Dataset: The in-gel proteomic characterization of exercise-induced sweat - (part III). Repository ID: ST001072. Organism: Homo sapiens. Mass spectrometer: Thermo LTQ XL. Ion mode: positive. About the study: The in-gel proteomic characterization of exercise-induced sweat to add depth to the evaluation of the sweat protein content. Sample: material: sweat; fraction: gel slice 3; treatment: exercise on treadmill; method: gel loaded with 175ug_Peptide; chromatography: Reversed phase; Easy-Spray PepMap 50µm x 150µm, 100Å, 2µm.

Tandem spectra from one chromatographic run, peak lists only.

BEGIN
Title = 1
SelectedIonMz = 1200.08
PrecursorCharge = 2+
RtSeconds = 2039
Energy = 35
m/z,相対強度 [%]
746.38,44
847.46,94
918.58,100
989.52,78
1090.66,79
1161.68,99
1181.28,44
1182.27,92
1238.50,53
1309.41,57
1448.65,77
1463.55,62
1481.60,84
1534.44,38
END

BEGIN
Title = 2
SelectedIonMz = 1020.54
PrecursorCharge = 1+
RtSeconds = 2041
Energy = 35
m/z,相対強度 [%]
389.24,11
488.33,15
571.16,12
670.20,54
688.30,20
739.28,16
803.49,11
820.40,100
852.24,41
870.41,23
888.42,11
1001.68,38
1002.37,37
1003.18,21
END

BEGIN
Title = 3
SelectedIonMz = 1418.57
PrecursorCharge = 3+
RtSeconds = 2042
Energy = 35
m/z,相対強度 [%]
1126.57,10
1224.38,32
1321.42,40
1400.59,8
1571.88,5
1572.50,36
1580.60,11
1653.45,100
1654.32,12
1718.05,19
1798.78,26
1799.41,21
1800.05,5
1836.07,13
END

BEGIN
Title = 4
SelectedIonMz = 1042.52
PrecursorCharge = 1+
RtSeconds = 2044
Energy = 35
m/z,相対強度 [%]
882.46,10
910.45,4
927.70,7
928.58,7
995.66,4
1006.05,3
1007.33,3
1012.41,3
1014.25,3
1018.13,3
1022.69,3
1023.69,13
1025.00,37
1025.65,100
END

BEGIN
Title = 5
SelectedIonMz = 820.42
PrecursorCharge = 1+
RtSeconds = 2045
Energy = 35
m/z,相対強度 [%]
389.28,13
670.33,33
684.22,8
705.93,14
726.71,10
756.80,7
775.82,11
783.92,23
798.08,9
799.96,17
801.08,14
802.19,100
803.50,18
810.63,9
END

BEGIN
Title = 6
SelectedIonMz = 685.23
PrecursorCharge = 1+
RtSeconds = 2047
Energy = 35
m/z,相対強度 [%]
557.35,35
570.52,11
571.12,19
590.96,19
621.44,11
639.00,12
641.01,22
649.25,22
665.09,15
666.49,76
667.29,100
674.77,14
675.65,15
676.50,11
END

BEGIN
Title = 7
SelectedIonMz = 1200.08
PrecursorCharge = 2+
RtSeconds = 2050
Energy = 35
m/z,相対強度 [%]
746.48,58
847.53,47
918.41,100
989.49,81
1090.62,47
1161.49,65
1182.49,86
1290.64,28
1309.48,29
1410.44,31
1448.75,44
1463.54,49
1552.48,37
1653.64,31
END

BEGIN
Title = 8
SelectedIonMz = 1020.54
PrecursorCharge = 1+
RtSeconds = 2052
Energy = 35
m/z,相対強度 [%]
389.26,13
488.27,13
670.48,51
688.22,20
757.41,14
820.42,100
852.40,40
870.21,17
888.46,16
905.57,14
983.73,16
1001.75,67
1002.55,46
1003.45,22
END

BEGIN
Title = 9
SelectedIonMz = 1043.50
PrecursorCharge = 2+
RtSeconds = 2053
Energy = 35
m/z,相対強度 [%]
743.39,100
744.44,20
814.52,16
885.43,9
929.77,8
1024.80,15
1025.82,56
1026.59,92
1027.55,18
1260.71,12
1272.55,8
1326.51,13
1343.56,35
1344.65,22
END

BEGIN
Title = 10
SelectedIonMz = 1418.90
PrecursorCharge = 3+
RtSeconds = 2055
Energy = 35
m/z,相対強度 [%]
1126.14,11
1175.55,10
1224.35,11
1311.51,9
1321.49,67
1400.17,25
1400.94,21
1572.29,61
1653.05,100
1653.80,55
1717.74,18
1797.93,13
1798.98,26
1835.98,10
END

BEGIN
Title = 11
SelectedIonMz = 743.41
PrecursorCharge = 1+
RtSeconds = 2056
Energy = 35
m/z,相対強度 [%]
375.20,16
606.98,9
629.11,13
648.86,7
649.81,12
696.90,7
698.06,7
699.00,7
704.98,8
707.05,7
722.95,11
724.97,100
726.16,21
733.64,11
END

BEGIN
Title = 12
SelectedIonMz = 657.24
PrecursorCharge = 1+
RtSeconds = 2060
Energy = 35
m/z,相対強度 [%]
204.03,36
274.13,19
291.92,14
366.20,100
562.95,19
602.02,15
602.77,12
611.09,28
621.16,14
637.01,14
638.23,21
639.04,72
640.14,10
647.84,48
END

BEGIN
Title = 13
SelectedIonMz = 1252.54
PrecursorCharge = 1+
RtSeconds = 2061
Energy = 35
m/z,相対強度 [%]
464.09,15
624.34,20
789.35,21
934.49,20
952.27,80
1143.72,15
1215.99,17
1216.88,19
1221.52,23
1224.87,20
1229.91,15
1233.21,29
1234.10,100
1234.80,28
END

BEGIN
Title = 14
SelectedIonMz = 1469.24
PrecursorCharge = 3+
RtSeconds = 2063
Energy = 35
m/z,相対強度 [%]
1274.98,35
1312.56,13
1360.62,13
1371.92,55
1372.59,30
1426.74,12
1451.52,14
1648.41,78
1656.43,25
1729.28,100
1730.18,25
1793.33,18
1874.87,60
1875.72,15
END

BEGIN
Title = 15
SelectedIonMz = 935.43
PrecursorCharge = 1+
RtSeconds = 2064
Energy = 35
m/z,相対強度 [%]
464.31,43
472.07,26
585.17,19
642.23,54
820.61,42
888.97,25
895.41,18
898.97,23
899.83,13
903.15,13
912.83,13
916.60,79
917.36,100
918.48,26
END

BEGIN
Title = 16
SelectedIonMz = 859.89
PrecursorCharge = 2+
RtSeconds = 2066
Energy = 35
m/z,相対強度 [%]
696.57,32
744.96,13
745.92,16
765.02,14
812.98,14
813.66,22
823.05,14
824.26,16
839.05,16
840.24,21
841.32,100
842.11,34
928.51,11
1113.73,11
END

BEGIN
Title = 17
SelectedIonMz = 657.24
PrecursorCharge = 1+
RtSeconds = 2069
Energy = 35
m/z,相対強度 [%]
204.10,35
274.05,15
292.00,13
366.13,100
537.08,7
562.90,10
602.46,8
610.89,21
612.04,7
621.06,8
638.19,9
639.13,53
647.59,19
648.37,14
END

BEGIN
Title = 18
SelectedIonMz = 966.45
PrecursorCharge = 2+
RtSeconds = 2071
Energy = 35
m/z,相対強度 [%]
397.04,34
528.07,26
603.37,70
796.86,30
797.52,45
829.43,45
830.45,23
846.50,33
948.70,58
1160.69,100
1161.71,69
1275.56,31
1329.63,58
1330.60,25
END

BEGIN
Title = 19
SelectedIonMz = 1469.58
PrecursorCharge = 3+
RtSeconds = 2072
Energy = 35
m/z,相対強度 [%]
1094.44,21
1274.53,44
1341.65,20
1371.70,100
1372.44,44
1404.74,28
1406.36,20
1427.63,37
1448.34,26
1450.88,38
1451.83,56
1695.36,20
1875.05,40
1890.00,23
END

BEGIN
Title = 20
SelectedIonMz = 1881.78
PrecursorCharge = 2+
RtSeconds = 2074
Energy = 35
m/z,相対強度 [%]
1386.71,7
1479.48,17
1552.22,16
1552.88,19
1581.19,13
1654.33,12
1662.15,41
1717.35,13
1724.91,11
1735.17,100
1735.81,44
1736.89,7
1776.97,9
1858.27,24
END

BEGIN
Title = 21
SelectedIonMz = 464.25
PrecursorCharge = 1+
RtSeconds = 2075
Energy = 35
m/z,相対強度 [%]
301.16,7
336.20,7
377.25,5
420.02,14
421.05,11
422.77,5
427.94,8
429.25,11
435.46,5
443.82,5
445.39,13
446.18,100
447.06,24
463.86,7
END

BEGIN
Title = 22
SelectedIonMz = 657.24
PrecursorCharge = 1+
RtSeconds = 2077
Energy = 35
m/z,相対強度 [%]
203.98,41
274.05,14
291.96,16
365.56,9
366.17,100
562.96,11
610.68,11
611.53,8
612.73,7
620.98,8
638.32,9
639.14,41
647.48,18
648.51,9
END

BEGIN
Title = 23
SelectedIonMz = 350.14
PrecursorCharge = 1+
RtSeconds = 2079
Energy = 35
m/z,相対強度 [%]
136.14,9
207.09,60
234.95,100
278.19,22
279.03,52
303.99,4
305.17,4
306.01,6
307.03,9
309.06,6
322.13,7
331.18,22
332.07,38
332.98,12
END

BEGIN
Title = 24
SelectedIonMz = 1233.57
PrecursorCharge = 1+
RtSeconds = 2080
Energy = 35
m/z,相対強度 [%]
464.32,6
611.31,13
726.37,6
752.51,13
770.25,12
888.24,6
889.50,7
905.44,6
915.76,6
932.90,9
933.50,18
1214.82,19
1215.74,40
1216.55,100
END

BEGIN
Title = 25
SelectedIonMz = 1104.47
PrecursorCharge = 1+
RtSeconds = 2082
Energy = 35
m/z,相対強度 [%]
333.22,63
396.80,22
448.36,24
562.12,23
765.52,85
772.27,19
894.46,19
958.36,48
989.83,33
1058.36,20
1076.07,23
1085.67,89
1086.55,100
1087.58,20
END

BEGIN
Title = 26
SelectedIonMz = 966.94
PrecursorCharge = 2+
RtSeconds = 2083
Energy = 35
m/z,相対強度 [%]
603.42,75
797.24,93
829.50,48
830.41,36
846.35,43
847.47,33
852.73,49
948.63,41
949.40,67
1160.64,100
1161.69,89
1275.61,36
1329.61,65
1330.64,51
END

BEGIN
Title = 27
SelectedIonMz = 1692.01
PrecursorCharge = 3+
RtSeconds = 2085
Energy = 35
m/z,相対強度 [%]
1092.48,26
1113.03,53
1308.36,31
1472.68,48
1489.95,31
1594.81,100
1649.12,26
1652.25,24
1655.70,34
1663.75,36
1664.65,47
1825.24,34
1852.09,32
1983.11,29
END

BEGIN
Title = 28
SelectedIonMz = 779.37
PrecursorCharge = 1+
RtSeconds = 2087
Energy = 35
m/z,相対強度 [%]
437.20,14
480.21,27
534.25,15
551.31,35
646.41,8
647.31,14
664.35,36
666.25,48
733.59,8
734.46,14
744.44,20
751.36,40
761.41,81
762.38,100
END

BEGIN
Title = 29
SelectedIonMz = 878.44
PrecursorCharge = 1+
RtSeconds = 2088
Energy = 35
m/z,相対強度 [%]
551.28,10
664.41,11
692.40,8
761.30,19
763.50,8
764.74,9
765.40,43
779.42,11
832.81,9
833.52,11
843.49,14
850.48,52
860.40,84
861.44,100
END

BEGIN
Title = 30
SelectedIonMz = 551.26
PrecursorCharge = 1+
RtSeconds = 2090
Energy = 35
m/z,相対強度 [%]
249.05,4
252.09,24
324.18,4
347.26,8
363.13,8
365.31,4
381.16,5
437.20,10
438.18,13
506.30,12
516.25,14
523.31,26
533.24,43
534.25,100
END

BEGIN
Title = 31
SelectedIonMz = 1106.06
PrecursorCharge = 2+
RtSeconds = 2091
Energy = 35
m/z,相対強度 [%]
779.44,42
878.47,68
956.59,33
991.52,53
1091.55,100
1092.59,37
1220.54,61
1333.71,82
1334.70,41
1432.69,58
1433.72,33
1547.76,79
1548.76,57
1808.82,32
END

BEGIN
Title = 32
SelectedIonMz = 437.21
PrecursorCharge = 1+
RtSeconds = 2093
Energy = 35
m/z,相対強度 [%]
156.05,11
221.07,14
249.08,76
251.19,10
264.09,6
267.11,63
290.12,7
324.14,24
352.12,11
391.18,8
392.24,7
409.18,100
418.48,12
419.21,77
END

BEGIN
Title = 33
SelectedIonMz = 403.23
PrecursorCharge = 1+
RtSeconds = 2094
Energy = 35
m/z,相対強度 [%]
147.13,6
169.07,5
186.04,20
218.07,17
239.11,5
240.13,5
257.07,21
283.00,4
289.07,5
368.23,12
384.24,8
385.12,28
386.21,100
387.00,4
END

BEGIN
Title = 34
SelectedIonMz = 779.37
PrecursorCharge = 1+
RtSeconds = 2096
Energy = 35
m/z,相対強度 [%]
437.31,12
480.25,28
534.24,16
551.25,34
647.40,14
648.36,8
649.34,7
664.32,45
666.20,47
734.41,15
744.41,21
751.39,41
761.34,76
762.35,100
END

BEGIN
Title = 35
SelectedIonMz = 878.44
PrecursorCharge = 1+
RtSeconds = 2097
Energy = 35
m/z,相対強度 [%]
551.30,10
664.45,9
692.34,9
761.36,17
763.54,8
764.69,7
765.42,45
779.42,13
833.48,16
843.36,16
850.44,54
859.87,14
860.50,74
861.46,100
END

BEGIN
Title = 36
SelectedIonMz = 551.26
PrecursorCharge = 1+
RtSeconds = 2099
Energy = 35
m/z,相対強度 [%]
249.13,5
252.21,21
324.22,4
347.27,8
363.08,8
365.21,4
381.19,6
437.26,9
438.24,10
506.29,12
516.20,13
523.22,30
533.24,46
534.30,100
END

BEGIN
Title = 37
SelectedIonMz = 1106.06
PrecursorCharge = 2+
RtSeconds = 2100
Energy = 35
m/z,相対強度 [%]
664.44,23
779.40,28
878.46,37
956.54,24
991.49,30
1087.78,31
1089.03,100
1091.48,60
1220.56,37
1333.65,57
1334.79,29
1432.70,44
1547.70,44
1548.75,43
END

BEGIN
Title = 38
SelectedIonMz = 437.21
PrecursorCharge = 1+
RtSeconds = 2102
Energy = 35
m/z,相対強度 [%]
156.03,8
221.05,12
249.10,69
251.25,11
264.15,8
267.05,58
290.13,7
324.05,26
352.17,10
391.08,6
392.23,8
409.25,100
419.10,83
420.10,6
END

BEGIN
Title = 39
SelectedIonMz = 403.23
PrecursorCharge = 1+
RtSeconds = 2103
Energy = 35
m/z,相対強度 [%]
147.05,6
186.01,21
218.16,17
257.16,19
283.24,5
289.16,9
359.09,7
367.05,5
368.15,13
375.19,7
384.30,17
385.14,48
386.15,100
387.06,10
END

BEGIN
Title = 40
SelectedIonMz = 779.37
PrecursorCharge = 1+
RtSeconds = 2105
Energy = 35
m/z,相対強度 [%]
437.21,12
480.24,26
534.28,14
551.32,35
646.39,7
647.39,14
648.42,8
664.34,40
666.35,39
734.41,15
744.39,22
751.42,36
761.41,70
762.36,100
END

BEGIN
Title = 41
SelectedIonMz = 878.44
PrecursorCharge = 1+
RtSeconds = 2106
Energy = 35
m/z,相対強度 [%]
551.26,11
664.37,12
692.43,8
761.35,21
763.44,9
764.79,15
765.43,49
779.49,12
833.45,19
843.43,17
850.41,62
859.94,21
860.65,100
861.50,99
END

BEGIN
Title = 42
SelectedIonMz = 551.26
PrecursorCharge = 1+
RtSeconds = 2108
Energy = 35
m/z,相対強度 [%]
249.11,5
252.15,24
324.16,5
347.21,10
363.23,8
381.24,5
437.18,11
438.19,12
506.36,15
516.25,13
523.18,30
532.56,8
533.32,45
534.27,100
END

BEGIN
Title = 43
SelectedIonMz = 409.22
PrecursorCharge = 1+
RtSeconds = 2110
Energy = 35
m/z,相対強度 [%]
178.09,100
205.98,40
221.16,14
235.07,12
239.13,9
263.04,56
280.17,4
296.15,7
364.21,4
365.12,14
366.13,4
390.27,10
391.11,56
392.23,85
END

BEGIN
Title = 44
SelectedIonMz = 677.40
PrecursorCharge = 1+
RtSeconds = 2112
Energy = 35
m/z,相対強度 [%]
257.07,20
303.28,19
375.11,23
404.18,17
417.20,34
446.17,21
449.30,15
563.08,15
582.97,25
640.98,17
642.46,18
657.00,18
659.06,100
660.31,65
END

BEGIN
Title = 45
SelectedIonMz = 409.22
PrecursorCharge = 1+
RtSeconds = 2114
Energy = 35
m/z,相対強度 [%]
178.08,100
206.03,39
221.09,13
235.14,10
239.06,8
263.19,57
296.13,7
364.29,6
365.08,13
366.08,5
390.45,13
391.12,50
392.15,82
408.82,5
END

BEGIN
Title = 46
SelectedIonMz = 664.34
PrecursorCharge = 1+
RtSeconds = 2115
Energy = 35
m/z,相対強度 [%]
375.14,10
403.26,10
404.15,15
446.15,12
517.32,14
533.28,9
551.27,25
619.38,17
620.57,8
629.33,14
636.27,40
645.32,9
646.26,80
647.32,100
END

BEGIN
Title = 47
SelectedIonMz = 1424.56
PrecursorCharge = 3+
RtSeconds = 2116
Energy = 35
m/z,相対強度 [%]
1135.78,12
1230.52,14
1326.97,23
1327.65,30
1406.13,13
1508.71,14
1530.91,11
1581.67,19
1589.52,17
1661.48,12
1662.73,100
1727.35,16
1807.61,34
1808.53,11
END

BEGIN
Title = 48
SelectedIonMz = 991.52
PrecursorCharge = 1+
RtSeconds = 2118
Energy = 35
m/z,相対強度 [%]
664.39,11
761.45,10
777.52,11
805.43,12
860.42,18
876.70,10
878.43,83
892.51,22
945.74,12
956.59,11
963.50,55
972.64,25
973.48,95
974.46,100
END

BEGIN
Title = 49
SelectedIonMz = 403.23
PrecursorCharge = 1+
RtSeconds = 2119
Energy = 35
m/z,相対強度 [%]
129.06,5
147.17,7
185.96,16
218.07,15
239.31,6
257.10,17
358.35,5
359.19,9
368.09,13
384.33,14
385.12,57
386.23,100
387.17,10
402.95,5
END

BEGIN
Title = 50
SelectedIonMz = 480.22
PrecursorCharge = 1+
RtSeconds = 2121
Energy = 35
m/z,相対強度 [%]
207.08,9
228.08,14
235.16,21
252.02,76
325.15,10
343.08,26
347.37,23
365.12,18
435.28,15
437.18,13
461.55,37
462.19,100
463.23,86
479.85,10
END

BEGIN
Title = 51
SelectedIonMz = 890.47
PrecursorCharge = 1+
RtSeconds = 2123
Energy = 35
m/z,相対強度 [%]
447.34,13
633.41,17
690.35,33
777.37,24
828.63,6
829.57,6
846.42,9
853.96,11
854.71,10
855.59,13
869.81,6
871.50,16
872.42,100
873.45,45
END

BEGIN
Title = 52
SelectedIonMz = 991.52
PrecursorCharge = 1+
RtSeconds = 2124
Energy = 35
m/z,相対強度 [%]
763.42,10
805.31,10
860.34,26
862.46,12
876.68,19
877.87,11
878.59,88
892.54,17
946.60,15
956.38,16
963.48,66
972.92,28
973.65,87
974.57,100
END

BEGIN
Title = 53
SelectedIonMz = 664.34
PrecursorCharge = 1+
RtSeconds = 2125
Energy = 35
m/z,相対強度 [%]
375.09,9
403.34,17
404.17,11
445.96,9
500.06,11
517.37,14
551.32,26
619.34,19
628.42,12
629.32,16
636.30,38
645.58,26
646.36,80
647.35,100
END

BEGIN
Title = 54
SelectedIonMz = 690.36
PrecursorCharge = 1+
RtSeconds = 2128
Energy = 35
m/z,相対強度 [%]
447.31,29
596.03,12
596.99,11
611.36,11
628.34,15
629.56,12
645.83,16
646.58,10
654.18,26
655.34,70
671.13,18
671.87,57
672.52,100
673.41,73
END

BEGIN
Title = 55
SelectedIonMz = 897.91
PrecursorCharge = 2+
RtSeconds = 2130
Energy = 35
m/z,相対強度 [%]
447.41,19
690.46,40
775.67,12
777.43,100
778.49,19
784.03,14
862.02,11
879.75,46
880.64,43
1000.36,27
1001.47,14
1018.51,14
1330.53,12
1348.56,13
END

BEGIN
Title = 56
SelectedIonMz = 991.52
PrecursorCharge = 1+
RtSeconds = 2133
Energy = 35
m/z,相対強度 [%]
664.32,16
805.58,19
860.32,27
861.42,17
876.54,24
877.80,22
878.57,94
892.38,20
946.56,28
956.43,26
963.54,81
972.98,54
973.63,85
974.54,100
END

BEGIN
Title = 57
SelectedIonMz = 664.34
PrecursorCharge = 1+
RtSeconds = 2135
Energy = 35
m/z,相対強度 [%]
365.13,10
375.18,10
403.26,13
404.25,13
446.18,12
517.25,13
551.26,23
619.51,23
628.16,12
629.18,19
636.35,38
645.14,11
646.21,100
647.38,97
END

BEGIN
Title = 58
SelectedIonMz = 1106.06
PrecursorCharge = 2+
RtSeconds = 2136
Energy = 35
m/z,相対強度 [%]
779.39,41
878.42,45
956.82,49
991.55,57
1087.45,62
1088.52,100
1091.61,60
1092.48,36
1220.58,40
1333.59,79
1334.62,65
1432.76,47
1547.72,69
1548.72,49
END

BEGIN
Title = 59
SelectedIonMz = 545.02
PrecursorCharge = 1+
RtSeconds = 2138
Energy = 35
m/z,相対強度 [%]
184.07,5
355.99,86
383.98,100
385.09,6
386.15,4
431.17,4
450.91,7
500.84,12
502.00,4
509.22,5
525.15,5
526.30,20
527.09,33
544.79,4
END

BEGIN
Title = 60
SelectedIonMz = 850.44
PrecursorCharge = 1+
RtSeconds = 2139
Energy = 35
m/z,相対強度 [%]
534.30,12
551.35,21
605.42,22
664.34,55
718.56,47
736.03,16
757.04,13
765.39,13
779.45,100
805.63,15
813.73,21
831.86,65
832.60,43
833.47,77
END
